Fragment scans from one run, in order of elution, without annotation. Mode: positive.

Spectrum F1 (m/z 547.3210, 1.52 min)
529.511,999
530.324,917
528.777,500
417.226,465
512.282,333
489.260,299
487.236,281
459.276,218
449.208,189
471.302,183

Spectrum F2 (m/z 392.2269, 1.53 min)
375.119,999
374.279,802
357.147,378
113.015,268
157.048,267
99.079,231
97.068,188
115.021,171
341.218,154
111.084,143

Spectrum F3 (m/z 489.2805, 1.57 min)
489.280,999
471.182,658
480.745,437
472.294,417
359.198,159
431.368,133
454.232,122
391.078,87
443.362,76
429.216,70

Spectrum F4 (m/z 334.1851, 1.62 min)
317.125,999
316.199,573
171.085,353
101.063,340
299.120,279
96.994,264
113.048,254
157.082,248
167.095,224
169.082,209

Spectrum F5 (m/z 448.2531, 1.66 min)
431.199,999
413.167,343
318.194,321
169.042,300
430.205,290
99.061,186
157.152,161
115.045,157
123.027,142
97.070,140

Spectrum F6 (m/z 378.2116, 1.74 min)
361.106,999
99.118,861
360.177,853
115.117,693
97.017,593
248.004,593
113.086,593
157.030,447
141.029,423
123.119,338

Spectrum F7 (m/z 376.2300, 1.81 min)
359.201,999
157.036,538
99.040,371
341.109,350
97.090,110
113.115,98
299.141,81
111.091,79
109.136,77
123.122,74

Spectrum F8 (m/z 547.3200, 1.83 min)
529.507,999
530.317,445
417.215,403
489.254,284
528.524,272
487.144,264
503.457,217
512.334,213
459.236,191
449.187,166

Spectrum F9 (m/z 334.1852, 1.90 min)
317.151,999
316.296,612
97.106,374
101.122,306
171.126,290
169.083,272
115.100,226
113.046,224
149.070,206
167.076,201

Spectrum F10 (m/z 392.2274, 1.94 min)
375.207,999
374.314,687
357.203,420
157.042,327
99.082,309
97.051,243
113.103,230
115.129,164
329.129,152
101.033,138

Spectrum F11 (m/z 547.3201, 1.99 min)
529.168,999
530.264,525
417.254,349
512.348,258
489.230,215
487.297,190
449.063,135
427.174,112
511.448,112
503.196,99

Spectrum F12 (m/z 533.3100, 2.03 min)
515.290,999
524.875,762
516.276,730
403.317,400
498.377,304
473.143,302
445.302,285
475.198,222
456.177,210
343.259,159

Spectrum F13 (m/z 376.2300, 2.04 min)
359.231,999
157.098,479
99.060,339
341.213,335
358.402,311
97.095,147
169.081,89
123.152,88
113.071,83
141.154,66

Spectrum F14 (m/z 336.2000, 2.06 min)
336.197,999
318.173,780
319.103,334
301.107,153
276.182,119
123.063,95
101.062,89
278.142,86
97.080,75
248.205,70

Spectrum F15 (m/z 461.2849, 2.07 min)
443.184,999
444.289,653
403.052,180
401.279,171
255.180,151
425.369,138
373.172,117
363.139,109
426.276,102
417.246,96

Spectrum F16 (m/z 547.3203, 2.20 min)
529.408,999
530.336,666
417.271,505
528.740,421
487.217,213
449.196,196
512.299,191
489.403,139
501.339,134
503.345,133

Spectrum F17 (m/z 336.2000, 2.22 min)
318.158,999
319.113,571
123.106,238
300.249,182
278.101,144
248.201,95
101.086,92
204.140,90
159.157,89
110.920,88

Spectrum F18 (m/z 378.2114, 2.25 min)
361.142,999
99.009,640
360.218,549
157.086,531
123.080,522
115.019,500
113.102,462
248.191,367
141.078,345
101.022,262

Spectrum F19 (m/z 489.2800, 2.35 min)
471.258,999
480.843,939
472.324,765
454.287,179
359.241,160
401.324,155
445.346,155
429.222,143
453.341,118
431.376,83

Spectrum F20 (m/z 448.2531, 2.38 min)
431.214,999
318.179,369
430.345,319
413.192,314
169.067,291
99.072,186
115.080,178
371.213,137
123.151,130
204.137,122

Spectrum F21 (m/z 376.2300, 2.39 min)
359.156,999
157.041,529
99.018,367
341.173,321
358.293,211
113.028,112
97.079,108
123.023,81
169.094,79
141.071,67

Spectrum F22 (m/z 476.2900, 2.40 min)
459.254,999
458.432,167
441.134,154
476.288,144
399.179,101
457.317,75
346.210,73
123.058,57
113.026,52
157.043,47

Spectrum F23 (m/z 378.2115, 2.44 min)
360.269,999
361.193,958
99.041,699
115.136,624
97.040,529
248.222,442
113.007,439
157.069,428
101.092,418
111.026,387

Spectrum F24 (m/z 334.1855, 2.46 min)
317.224,999
316.297,738
171.075,318
99.066,282
113.050,282
115.086,271
169.077,269
149.076,256
157.154,253
123.097,198

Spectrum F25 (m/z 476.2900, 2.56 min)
459.250,999
441.252,96
346.180,86
458.400,85
415.976,57
123.050,41

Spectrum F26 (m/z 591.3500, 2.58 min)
573.225,999
531.167,711
461.294,576
533.315,419
574.228,416
503.425,310
556.398,296
547.157,235
403.264,203
517.334,183

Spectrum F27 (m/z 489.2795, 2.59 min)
471.294,999
480.841,844
472.300,728
429.157,355
445.120,219
359.189,215
401.251,186
454.350,168
431.237,167
407.153,146

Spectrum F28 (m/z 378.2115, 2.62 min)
361.180,999
360.231,816
99.100,760
157.048,696
115.063,644
97.084,628
113.117,576
123.011,479
141.061,422
111.094,333

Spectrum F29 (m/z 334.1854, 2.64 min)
317.180,999
316.272,788
97.052,467
101.099,446
299.081,426
115.154,362
171.182,359
169.025,355
113.127,324
167.197,246

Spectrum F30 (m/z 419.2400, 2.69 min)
401.244,999
402.266,449
359.141,431
331.275,194
361.193,179
384.259,135
305.172,116
375.071,115
319.085,112
275.097,102

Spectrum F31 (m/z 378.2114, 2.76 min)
360.152,999
361.150,802
99.037,526
115.129,483
157.069,468
97.105,423
113.012,389
123.140,339
248.123,296
111.049,222

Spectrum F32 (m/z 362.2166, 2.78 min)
345.261,999
362.213,580
344.428,299
99.065,202
327.171,153
113.013,120
302.114,112
157.150,102
123.101,95
232.245,89

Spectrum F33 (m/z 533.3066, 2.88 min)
515.262,999
524.893,944
516.273,590
473.311,380
498.317,342
403.281,259
475.278,248
445.280,187
522.048,139
329.185,136

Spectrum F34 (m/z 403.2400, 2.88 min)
283.264,999
255.119,857
123.041,768
123.080,742
197.078,661
271.100,601
343.153,547
385.225,441
384.341,408
284.267,405

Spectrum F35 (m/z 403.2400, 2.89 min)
403.236,999
385.246,510
386.237,398
329.260,86
343.147,84
357.340,79
367.287,75
368.144,70
283.287,68
345.161,68

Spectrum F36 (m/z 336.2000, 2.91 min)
318.205,999
319.191,236
276.180,111
123.048,111
300.188,108
278.273,100
222.232,89
301.266,83
180.130,69
204.076,67

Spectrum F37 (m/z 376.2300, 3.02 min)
359.228,999
157.050,510
99.056,362
341.185,302
358.344,240
97.103,109
113.027,93
299.246,76
111.122,62
141.045,54

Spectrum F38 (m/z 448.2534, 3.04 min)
431.245,999
318.198,375
430.407,368
169.152,298
413.264,246
115.058,178
371.271,172
123.039,152
157.137,152
113.066,130

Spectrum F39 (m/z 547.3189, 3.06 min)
547.326,999
529.429,536
530.374,336
528.710,281
417.252,204
487.254,132
512.306,126
489.262,105
448.979,104
359.294,82

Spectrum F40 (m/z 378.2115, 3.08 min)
360.223,999
361.224,824
99.107,719
248.233,484
97.126,477
157.168,464
113.050,419
115.105,396
343.144,306
123.148,279

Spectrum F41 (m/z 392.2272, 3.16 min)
375.161,999
374.159,666
357.190,314
113.014,262
99.024,208
157.089,189
97.056,166
115.102,139
148.946,121
111.084,118

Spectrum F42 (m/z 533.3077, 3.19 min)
533.315,999
515.289,492
524.814,370
516.230,291
473.203,166
498.219,126
403.210,101
475.306,92
445.313,84
435.084,76

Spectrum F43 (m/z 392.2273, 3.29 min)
375.209,999
374.309,598
157.143,314
357.274,285
113.046,277
97.088,213
329.182,180
115.130,126
171.102,97
111.049,92

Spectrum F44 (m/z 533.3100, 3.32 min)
515.237,999
524.779,661
516.295,630
403.266,281
473.300,276
498.229,266
475.217,248
445.319,193
343.199,148
435.036,142

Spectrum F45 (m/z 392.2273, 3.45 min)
375.179,999
374.307,678
357.171,358
99.104,287
113.057,268
157.044,215
332.230,188
97.105,173
329.180,155
373.413,151

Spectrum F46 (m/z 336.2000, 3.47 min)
318.204,999
319.251,327
222.259,140
300.197,126
248.173,117
294.188,88
276.213,86
115.025,82
278.198,81
101.109,80

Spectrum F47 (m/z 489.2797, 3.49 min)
471.327,999
472.282,722
480.746,573
429.171,210
454.276,194
359.132,163
470.564,152
481.380,129
391.100,121
401.268,116

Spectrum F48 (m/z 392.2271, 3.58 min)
375.227,999
374.298,738
357.163,336
157.040,316
113.024,244
99.134,243
115.037,156
97.059,145
329.090,123
341.141,120

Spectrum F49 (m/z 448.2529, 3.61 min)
431.243,999
318.229,409
413.222,339
430.288,330
169.086,289
99.057,220
157.083,200
123.033,189
109.069,188
97.029,181

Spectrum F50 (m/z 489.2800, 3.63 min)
489.280,999
471.250,654
472.261,442
480.811,440
429.183,197
454.267,117
359.196,108
391.064,94
431.153,82
443.212,77

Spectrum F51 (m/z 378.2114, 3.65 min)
360.244,999
361.129,837
98.980,700
157.106,450
115.045,422
343.127,351
248.174,346
141.063,338
123.016,282
113.047,265

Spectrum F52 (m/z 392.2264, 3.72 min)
375.285,999
374.286,696
157.097,319
357.201,292
113.051,276
99.079,254
97.068,218
373.360,169
332.232,151
115.146,142

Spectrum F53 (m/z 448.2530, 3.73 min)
431.227,999
430.439,357
413.094,350
318.131,350
169.021,286
99.037,187
371.277,179
114.986,167
123.056,148
157.049,130

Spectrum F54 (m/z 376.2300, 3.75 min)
359.159,999
157.026,535
341.172,336
99.010,314
358.139,260
169.075,101
299.251,82
141.067,66
123.122,66
113.102,65

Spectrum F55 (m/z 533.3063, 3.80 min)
515.293,999
524.840,690
516.300,600
403.329,281
473.256,269
498.284,231
445.242,181
475.213,158
521.726,139
487.386,120

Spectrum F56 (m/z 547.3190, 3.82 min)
547.325,999
529.296,579
530.224,517
417.289,344
528.557,231
487.195,187
512.299,156
489.322,152
503.446,109
459.352,88

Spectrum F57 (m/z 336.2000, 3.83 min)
336.197,999
318.212,557
319.205,210
276.084,127
99.050,67
278.183,64
123.109,61
301.194,60
101.109,58
300.251,58

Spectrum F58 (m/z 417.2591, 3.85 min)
401.232,999
383.166,179
400.383,146
341.220,126
157.045,96
99.050,85
113.049,70
123.082,69
169.162,61
355.195,60

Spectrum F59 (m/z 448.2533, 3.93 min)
431.219,999
318.197,374
430.376,372
169.084,267
413.247,251
115.082,168
157.020,162
99.027,160
123.081,146
371.269,140

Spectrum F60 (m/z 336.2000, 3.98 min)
318.202,999
319.293,424
276.155,188
123.131,172
101.091,171
222.133,139
278.269,120
301.219,105
248.168,102
115.129,95

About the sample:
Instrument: LTQ Velos ETD
Study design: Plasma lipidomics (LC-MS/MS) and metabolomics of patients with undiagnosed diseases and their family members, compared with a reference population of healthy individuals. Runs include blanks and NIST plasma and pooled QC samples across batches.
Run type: blank
Method: LC-MS/MS lipidomics, positive mode
Title: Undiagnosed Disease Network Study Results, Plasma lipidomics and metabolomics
